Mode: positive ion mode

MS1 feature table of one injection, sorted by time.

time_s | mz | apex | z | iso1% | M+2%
253 | 614.084 | 1.6e4 | - | - | -
253 | 840.721 | 1.5e4 | - | - | -
253 | 614.355 | 1.5e4 | - | - | -
253 | 612.258 | 1.5e4 | - | - | -
253 | 842.708 | 1.3e4 | - | - | -
253 | 471.183 | 1.2e4 | - | - | -
253 | 616.379 | 1.1e4 | - | - | -
253 | 612.668 | 5.5e4 | - | - | -
253 | 618.953 | 3.3e4 | 1 | 62 | -
253 | 619.107 | 3.1e4 | - | - | -
253 | 711.778 | 3.1e4 | 3 | 64 | -
253 | 719.279 | 2.7e4 | 1 | 51 | -
253 | 619.522 | 2.6e4 | - | - | -
253 | 618.816 | 2.4e4 | - | - | -
253 | 625.531 | 2.4e4 | - | - | -
253 | 612.527 | 2.3e4 | - | - | -
253 | 613.234 | 2.1e4 | - | - | -
253 | 616.665 | 2.1e4 | - | - | -
253 | 850.720 | 1.9e4 | - | - | -
253 | 712.598 | 1.7e4 | - | - | -
253 | 609.955 | 1.7e4 | - | - | -
253 | 616.508 | 1.6e4 | - | - | -
253 | 618.390 | 1.6e4 | - | - | -
253 | 616.810 | 1.5e4 | - | - | -
253 | 615.959 | 1.5e4 | - | - | -
253 | 718.282 | 1.4e4 | - | - | -
253 | 614.507 | 1.3e4 | - | - | -
253 | 617.508 | 1.2e4 | - | - | -
253 | 619.388 | 1.1e4 | - | - | -
253 | 628.665 | 1.0e4 | - | - | -
253 | 849.930 | 9.9e3 | - | - | -
254 | 619.811 | 3.1e4 | - | - | -
254 | 619.664 | 3.0e4 | - | - | -
254 | 625.388 | 2.7e4 | - | - | -
254 | 625.956 | 2.4e4 | - | - | -
254 | 625.249 | 2.2e4 | - | - | -
254 | 631.824 | 2.0e4 | 1 | 47 | -
254 | 726.444 | 1.8e4 | 3 | 77 | -
254 | 624.682 | 1.8e4 | - | - | -
254 | 620.508 | 1.7e4 | - | - | -
254 | 630.974 | 1.7e4 | - | - | -
254 | 726.612 | 1.7e4 | - | - | -
254 | 626.239 | 1.6e4 | - | - | -
254 | 624.823 | 1.6e4 | - | - | -
254 | 618.533 | 1.6e4 | - | - | -
254 | 625.117 | 1.6e4 | - | - | -
254 | 727.278 | 1.5e4 | - | - | -
254 | 626.663 | 1.5e4 | - | - | -
254 | 718.450 | 1.5e4 | 2 | 88 | -
254 | 720.104 | 1.4e4 | - | - | -
254 | 631.124 | 1.3e4 | - | - | -
254 | 719.938 | 1.3e4 | 3 | 102 | -
254 | 858.533 | 1.2e4 | - | - | -
254 | 725.792 | 1.2e4 | 2 | 104 | -
254 | 632.249 | 1.2e4 | - | - | -
254 | 632.531 | 1.2e4 | - | - | -
254 | 631.682 | 2.5e4 | - | - | -
254 | 626.102 | 2.2e4 | - | - | -
254 | 637.828 | 1.8e4 | - | - | -
254 | 625.677 | 1.7e4 | - | - | -
254 | 632.387 | 1.7e4 | - | - | -
254 | 631.536 | 1.7e4 | - | - | -
254 | 733.952 | 1.5e4 | - | - | -
254 | 638.677 | 1.5e4 | - | - | -
254 | 624.537 | 1.5e4 | - | - | -
254 | 638.113 | 1.5e4 | - | - | -
254 | 626.808 | 1.4e4 | - | - | -
254 | 631.394 | 1.4e4 | - | - | -
254 | 638.538 | 1.3e4 | - | - | -
254 | 638.825 | 1.3e4 | - | - | -
254 | 630.827 | 1.3e4 | - | - | -
254 | 632.957 | 1.2e4 | - | - | -
254 | 632.101 | 1.2e4 | - | - | -
254 | 272.936 | 9.4e3 | - | - | -
254 | 638.248 | 7.9e3 | - | - | -
254 | 566.474 | 7.6e3 | - | - | -
254 | 643.552 | 7.3e3 | - | - | -
254 | 733.632 | 7.2e3 | - | - | -
254 | 637.978 | 1.5e4 | - | - | -
254 | 644.126 | 1.2e4 | - | - | -
254 | 637.679 | 1.1e4 | - | - | -
254 | 733.789 | 1.1e4 | - | - | -
254 | 644.402 | 1.1e4 | - | - | -
254 | 741.122 | 9.9e3 | - | - | -
254 | 742.116 | 8.8e3 | - | - | -
254 | 740.462 | 8.7e3 | - | - | -
254 | 639.385 | 8.6e3 | - | - | -
254 | 748.463 | 7.9e3 | - | - | -
254 | 643.977 | 7.4e3 | - | - | -
254 | 649.837 | 7.1e3 | - | - | -
254 | 747.806 | 7.1e3 | - | - | -
254 | 649.984 | 9.9e3 | - | - | -
254 | 656.990 | 8.1e3 | - | - | -
254 | 755.802 | 7.6e3 | - | - | -
254 | 561.227 | 7.0e3 | - | - | -
254 | 198.939 | 5.7e3 | - | - | -
255 | 755.964 | 7.1e3 | - | - | -
255 | 656.694 | 6.4e3 | - | - | -
255 | 583.244 | 5.9e3 | - | - | -
255 | 113.964 | 1.4e4 | - | - | -
